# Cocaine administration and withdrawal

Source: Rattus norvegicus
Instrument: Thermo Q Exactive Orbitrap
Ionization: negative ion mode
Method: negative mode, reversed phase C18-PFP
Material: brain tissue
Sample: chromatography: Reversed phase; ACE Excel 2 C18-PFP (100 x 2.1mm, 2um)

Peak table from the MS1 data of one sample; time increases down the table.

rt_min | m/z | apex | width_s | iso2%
1.89 | 775.9 | 5.9e3 | 5 | -
1.89 | 648.0 | 5.8e3 | 2 | -
1.90 | 345.1 | 3.7e4 | 2 | 12
1.90 | 249.1 | 2.5e4 | 2 | -
1.90 | 358.2 | 2.4e4 | 2 | -
1.90 | 231.2 | 2.3e4 | 2 | -
1.90 | 215.1 | 2.1e4 | 2 | -
1.90 | 344.4 | 2.0e4 | 2 | -
1.90 | 714.5 | 1.7e4 | 2 | -
1.90 | 292.2 | 1.4e4 | 2 | -
1.90 | 596.4 | 1.1e4 | 3 | -
1.90 | 560.3 | 8.5e3 | 3 | -
1.90 | 154.1 | 8.3e3 | 2 | -
1.90 | 315.2 | 8.0e3 | 3 | -
1.90 | 405.3 | 7.8e3 | 2 | -
1.90 | 387.3 | 7.6e3 | 3 | -
1.90 | 259.1 | 6.3e3 | 5 | -
1.90 | 515.2 | 6.1e3 | 2 | -
1.90 | 601.3 | 6.0e3 | 3 | -
1.90 | 542.4 | 6.0e3 | 2 | -
1.90 | 580.4 | 5.9e3 | 4 | -
1.90 | 192.1 | 5.6e3 | 5 | -
1.90 | 245.2 | 2.1e4 | 2 | -
1.90 | 187.1 | 1.6e4 | 2 | -
1.90 | 367.2 | 1.4e4 | 3 | -
1.90 | 170.2 | 7.7e3 | 2 | -
1.90 | 521.3 | 7.4e3 | 4 | -
1.90 | 364.1 | 7.3e3 | 3 | -
1.91 | 990.6 | 1.5e4 | 2 | -
1.91 | 360.2 | 1.2e4 | 3 | -
1.91 | 240.1 | 1.1e4 | 3 | -
1.91 | 940.4 | 9.4e3 | 3 | -
1.91 | 855.3 | 7.8e3 | 7 | -
1.91 | 989.8 | 7.6e3 | 4 | -
1.91 | 707.2 | 7.0e3 | 3 | -
1.91 | 647.2 | 6.7e3 | 3 | -
1.91 | 744.2 | 6.5e3 | 3 | -
1.91 | 506.2 | 6.5e3 | 2 | -
1.91 | 337.1 | 6.0e3 | 3 | -
1.91 | 235.1 | 5.7e3 | 3 | -
